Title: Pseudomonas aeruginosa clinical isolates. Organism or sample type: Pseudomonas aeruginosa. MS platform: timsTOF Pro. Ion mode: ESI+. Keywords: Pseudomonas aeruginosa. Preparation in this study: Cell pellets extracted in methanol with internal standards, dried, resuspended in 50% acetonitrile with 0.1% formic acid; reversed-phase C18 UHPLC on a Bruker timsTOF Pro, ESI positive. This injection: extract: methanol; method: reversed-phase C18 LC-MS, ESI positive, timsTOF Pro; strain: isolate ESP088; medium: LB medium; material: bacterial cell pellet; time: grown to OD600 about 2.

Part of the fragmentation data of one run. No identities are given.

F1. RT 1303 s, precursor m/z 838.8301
S, above 25% of base peak:
90.977 156.955 226.951 362.926 430.914
M, 5-25%:
69.068 106.951 107.085 132.989 142.970 158.965 160.971 164.990 211.917 215.028 224.941 292.927 294.935 299.157 360.915 363.925 404.915 615.813
W, below 5%:
216.921 232.093 242.925 244.892 264.929 299.019 305.208 347.156 368.064 766.788 771.852 782.923 835.553

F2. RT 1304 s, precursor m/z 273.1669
S, above 25% of base peak:
273.169
M, 5-25%:
93.060 159.069 215.087 217.009
W, below 5%:
102.970

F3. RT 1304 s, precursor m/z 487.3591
S, above 25% of base peak:
80.948 90.976 226.951 487.361
M, 5-25%:
72.057 81.018 96.922 156.952 157.962 158.966 160.114 165.116 172.933 194.115 195.106 195.117 198.093 209.121 216.922 217.044 291.153 292.065 292.926 358.171 471.316
W, below 5%:
107.067 217.009 252.973 262.159

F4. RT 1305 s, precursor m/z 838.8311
S, above 25% of base peak:
90.977 158.964 226.952 362.927
M, 5-25%:
69.069 156.952 228.962 292.930 294.940 304.209 328.219 360.919 363.935 364.978 417.196 428.904 430.912 431.919 496.893 498.903 632.858
W, below 5%:
156.967 179.046 197.979 224.943 242.924 304.179 318.889 410.376 418.211 528.904 556.902 583.870 754.294 780.464 791.418

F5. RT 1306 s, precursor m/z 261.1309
S, above 25% of base peak:
113.028 115.055 146.060 147.068 261.132
M, 5-25%:
129.047 130.065 131.069 175.061 176.130

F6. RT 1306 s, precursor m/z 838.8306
S, above 25% of base peak:
90.976 156.956 226.951 292.926 362.927
M, 5-25%:
80.950 81.068 128.954 142.938 158.964 161.107 162.941 170.962 194.113 227.952 228.959 255.154 265.956 272.140 284.882 294.222 295.736 303.114 337.011 360.925 361.920 365.201 428.909 429.908 430.913 522.419 530.945 632.873 655.959 680.381 836.689

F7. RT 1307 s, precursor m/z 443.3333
S, above 25% of base peak:
443.335
M, 5-25%:
101.070 107.967 170.969 175.135
W, below 5%:
142.940 176.067 183.076 184.985 214.161 227.952 234.123 240.956 241.057 249.031 283.154 344.327 356.144 371.169 383.181 387.107

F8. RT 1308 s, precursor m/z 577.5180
S, above 25% of base peak:
80.948 90.977 103.021 113.060 119.034 144.929 162.126 184.109 225.146 226.949 238.957 242.928 266.190 282.221 287.147 322.250 328.048 354.222 358.343 367.002 433.367 535.251 575.415 575.540
M, 5-25%:
105.071 280.205 281.915 296.237 356.332 378.318 394.348 441.289 464.429 475.309 490.347 529.459

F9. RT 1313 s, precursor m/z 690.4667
S, above 25% of base peak:
690.466
M, 5-25%:
90.977 156.954 226.950 362.930
W, below 5%:
80.946 117.090 134.093 157.088 211.096 216.928 216.991 224.944 232.095 233.180 265.960 284.995 292.927 349.003 391.268 420.885 428.897 430.914 486.853 486.907 541.801 542.455 550.525 551.502 577.868 587.347 618.371 620.372 626.425 669.942 688.667

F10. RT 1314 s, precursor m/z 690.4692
S, above 25% of base peak:
690.468
M, 5-25%:
80.947 90.976 156.953 226.950 352.898
W, below 5%:
99.082 99.117 144.927 158.948 158.963 184.987 192.103 199.001 213.143 216.919 223.095 232.091 252.971 253.973 285.165 290.105 486.861 487.918 488.873 490.910 505.334 517.361 551.499 552.508 556.849 643.425 658.418 669.442 669.946 670.108

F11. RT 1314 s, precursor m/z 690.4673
S, above 25% of base peak:
690.467
M, 5-25%:
226.953
W, below 5%:
71.086 83.085 135.117 156.954 158.964 172.923 216.924 224.941 265.963 278.916 284.905 292.934 294.936 297.041 337.987 352.893 362.931 378.876 416.862 420.876 432.155 445.192 486.866 529.332 551.503 552.506 669.106 669.438 673.463 673.508 688.578 688.670

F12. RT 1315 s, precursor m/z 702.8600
S, above 25% of base peak:
90.977 226.951
M, 5-25%:
156.955 158.965 227.954 292.927 294.938 362.924 700.672
W, below 5%:
45.033 55.054 57.034 73.048 89.062 144.983 157.121 158.098 186.129 189.143 190.999 199.129 209.120 210.893 224.938 228.957 301.110 312.045 360.911 430.911 470.382 513.678 545.362 565.033 599.500 641.426 657.340

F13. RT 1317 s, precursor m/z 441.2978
S, above 25% of base peak:
441.296
M, 5-25%:
62.982 86.095 88.021 90.977 101.070 133.023 133.088 135.002 152.106 159.108 163.134 170.974 176.067 214.160 253.109 286.253 287.089 304.937 315.157 317.167 343.230 378.316 439.333

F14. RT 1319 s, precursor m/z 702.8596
S, above 25% of base peak:
90.977 226.952
M, 5-25%:
156.953 292.930 294.938 362.923
W, below 5%:
57.034 73.048 75.044 82.944 89.062 90.998 96.077 147.069 158.950 158.967 161.021 178.115 184.113 197.119 210.102 224.940 225.947 227.955 236.992 248.981 255.099 294.921 303.987 360.914 419.347 429.123 452.333 464.173 496.890 618.598

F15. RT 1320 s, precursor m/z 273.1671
S, above 25% of base peak:
273.167
M, 5-25%:
58.064 109.101 118.971 124.086 160.075
W, below 5%:
130.064 146.064 159.066 177.160 207.024

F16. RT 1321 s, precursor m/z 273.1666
S, above 25% of base peak:
273.167
M, 5-25%:
129.065 145.063 172.077

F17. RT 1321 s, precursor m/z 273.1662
S, above 25% of base peak:
273.167
M, 5-25%:
79.054 130.067 147.069 159.068 162.102 173.082 197.118 205.029

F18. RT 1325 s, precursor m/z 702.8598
S, above 25% of base peak:
90.977 226.952
M, 5-25%:
89.060 156.953 158.963 292.927 294.937 362.926 700.672
W, below 5%:
60.043 101.070 133.086 137.007 142.942 161.018 162.051 185.119 189.101 211.023 213.011 214.953 218.190 218.920 224.940 283.222 285.133 292.945 308.901 357.012 360.915 407.215 436.858 452.326 498.947 658.446 663.560

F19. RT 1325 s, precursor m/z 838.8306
S, above 25% of base peak:
90.977 156.955 158.963 226.951 362.928 430.914
M, 5-25%:
59.060 64.977 91.980 92.979 98.100 142.938 159.971 160.966 162.047 175.130 176.036 190.055 292.931 294.934 320.957 335.218 360.917 498.903 634.081 837.054
W, below 5%:
107.085 210.020 287.152 303.139 371.190 383.166 488.272 526.927 565.961 566.906

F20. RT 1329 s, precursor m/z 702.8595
S, above 25% of base peak:
90.977 226.952
M, 5-25%:
156.953 158.965 224.939 292.928 294.938 362.929
W, below 5%:
73.046 80.946 89.059 145.090 174.940 175.099 209.024 223.064 227.955 238.159 244.209 244.922 247.134 274.866 277.183 281.048 285.096 296.930 322.250 344.329 406.345 430.913 486.867 488.423 566.891 657.527 700.596 700.673

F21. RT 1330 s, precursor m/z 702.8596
S, above 25% of base peak:
90.976 226.951
M, 5-25%:
158.964 224.940 362.928
W, below 5%:
101.071 105.068 109.106 147.105 158.099 160.965 174.129 174.936 179.000 179.997 184.112 207.029 231.190 267.196 292.925 294.925 295.940 296.992 312.271 345.230 372.102 378.895 430.910 536.423 566.886 629.580 637.427 653.353 700.473 700.671 700.963

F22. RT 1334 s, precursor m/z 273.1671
S, above 25% of base peak:
273.167
M, 5-25%:
80.948 118.069 141.958 159.069 171.039 219.173

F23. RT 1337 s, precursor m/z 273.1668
S, above 25% of base peak:
273.168
M, 5-25%:
60.044 66.046 80.946 81.069 125.134 147.001

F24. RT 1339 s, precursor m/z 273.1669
S, above 25% of base peak:
273.167
M, 5-25%:
101.074 117.945 159.067 159.088 189.114

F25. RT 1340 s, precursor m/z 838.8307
S, above 25% of base peak:
90.977 226.952 430.915
M, 5-25%:
156.954 158.965 163.011 184.987 227.955 294.939 313.144 362.929 428.905 496.893 823.776
W, below 5%:
64.976 82.944 164.921 218.923 230.987 254.899 265.970 284.852 291.086 292.928 360.902 360.918 403.183 431.914 490.882 498.894 507.856 528.291 640.447 678.334 836.789 837.062

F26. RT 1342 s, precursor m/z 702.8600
S, above 25% of base peak:
90.977 226.951
M, 5-25%:
156.954 158.962 224.944 227.956 292.931 362.927 700.666
W, below 5%:
59.048 81.030 101.073 133.088 162.939 165.121 177.115 200.953 207.033 214.160 216.928 227.166 228.180 228.956 230.936 232.091 249.984 294.222 294.939 360.919 363.013 363.285 430.930 463.311 566.880 602.565 639.425

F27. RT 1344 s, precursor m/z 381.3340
S, above 25% of base peak:
381.334
M, 5-25%:
95.086 106.950 107.966 108.080 135.002 136.049 137.056 139.071 142.072 170.934 176.065 197.120 210.109 243.938 253.105 284.149 308.126 310.109 313.177

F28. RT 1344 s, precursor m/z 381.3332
S, above 25% of base peak:
381.332
M, 5-25%:
74.096 101.059 107.086 107.953 107.967 109.101 137.059 155.080 158.962 174.147 224.093 245.037 247.018
W, below 5%:
101.072 315.113 344.107 372.246

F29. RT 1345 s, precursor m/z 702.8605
S, above 25% of base peak:
90.977 226.951
M, 5-25%:
156.956 158.964 224.941 292.928 294.939 700.658
W, below 5%:
91.980 101.071 133.085 134.096 159.137 174.090 175.104 186.908 198.127 205.083 216.141 225.152 227.955 233.042 244.954 271.151 271.976 283.207 297.168 362.932 424.394 431.288 464.246 548.421 559.344 648.630 686.393 700.804

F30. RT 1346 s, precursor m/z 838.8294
S, above 25% of base peak:
90.977 226.951 362.925 430.914
M, 5-25%:
156.954 158.965 245.166 292.929 294.940 356.213 360.917 496.892 498.909 566.885 836.567 838.818
W, below 5%:
117.093 175.136 227.763 227.958 230.927 249.030 306.952 317.173 417.196 428.907 512.338 597.521 672.771 682.553 736.630 750.781 836.702 836.762 836.787 837.065

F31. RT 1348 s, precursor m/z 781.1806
S, above 25% of base peak:
781.181
M, 5-25%:
283.048
W, below 5%:
73.047 90.976 101.079 126.976 151.047 156.953 158.963 174.128 174.936 176.068 189.024 190.107 195.116 207.034 209.033 216.923 216.938 224.063 225.063 226.951 227.057 252.909 252.967 265.016 266.995 320.971 329.293 346.986 357.070 362.929 405.205 538.162 661.446 767.522

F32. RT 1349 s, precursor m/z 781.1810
S, above 25% of base peak:
781.181
M, 5-25%:
226.952
W, below 5%:
57.070 59.049 73.047 74.048 90.979 91.056 92.981 149.047 150.044 151.967 158.966 159.966 164.983 174.129 174.938 181.947 224.946 227.056 242.927 266.021 268.998 283.050 302.060 303.904 321.974 336.927 358.064 431.107 440.335 443.074 458.375 484.341 497.330 778.891

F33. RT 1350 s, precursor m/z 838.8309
S, above 25% of base peak:
90.977 158.964 226.950 362.928
M, 5-25%:
80.951 142.997 156.955 173.071 174.126 179.104 243.008 279.057 293.931 294.940 363.004 363.924 384.172 428.904 430.914 451.879 495.424 496.885 566.890 634.985 681.313 713.355 791.629 836.564 836.786 837.066
W, below 5%:
146.998 158.094 286.153 296.232 384.195 397.223

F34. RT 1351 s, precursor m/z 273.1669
S, above 25% of base peak:
273.166
M, 5-25%:
70.065 81.072 101.073 107.085 160.071 172.077 173.080 173.123 174.127
W, below 5%:
161.077

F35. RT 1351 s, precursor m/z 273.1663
S, above 25% of base peak:
273.167
M, 5-25%:
101.070 137.033 205.045 237.148
W, below 5%:
145.091 221.083 230.140 234.077

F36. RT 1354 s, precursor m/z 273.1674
S, above 25% of base peak:
273.168
M, 5-25%:
137.098 168.084 175.064

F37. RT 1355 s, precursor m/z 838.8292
S, above 25% of base peak:
90.977 226.952 362.925
M, 5-25%:
85.100 101.071 108.990 156.954 158.964 174.131 224.940 292.931 294.938 360.916 363.932 364.927 430.911 837.053
W, below 5%:
91.977 92.981 159.963 164.919 182.091 209.103 230.930 230.997 309.130 316.210 331.179 388.194 431.911 463.227 496.900 512.341 546.503 648.939 837.094

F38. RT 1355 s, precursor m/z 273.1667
S, above 25% of base peak:
273.168
M, 5-25%:
127.086
W, below 5%:
62.981 99.080 100.048 101.058 133.051 149.088 172.076 173.024 215.093 229.012 254.171

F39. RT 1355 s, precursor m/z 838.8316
S, above 25% of base peak:
90.976 226.951
M, 5-25%:
96.923 156.955 158.964 161.018 195.123 203.030 216.926 292.933 294.937 362.927 430.915 566.886
W, below 5%:
80.946 101.071 189.130 219.020 224.940 254.071 271.138 363.909 391.202 396.895 431.925 462.985 490.115 498.907 545.101 593.964 634.883 655.491 729.489 787.838 836.553 837.067

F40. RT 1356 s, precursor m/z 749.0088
S, above 25% of base peak:
749.009
M, 5-25%:
709.384
W, below 5%:
149.018 156.955 158.964 165.112 176.067 177.113 191.031 198.124 206.893 216.924 294.941 309.987 316.999 329.191 371.244 391.320 406.912 408.788 475.306 477.180 480.294 544.973 547.338 552.321 682.440 690.410 719.484 727.481 727.510 727.987 728.489 728.968 729.998 747.396
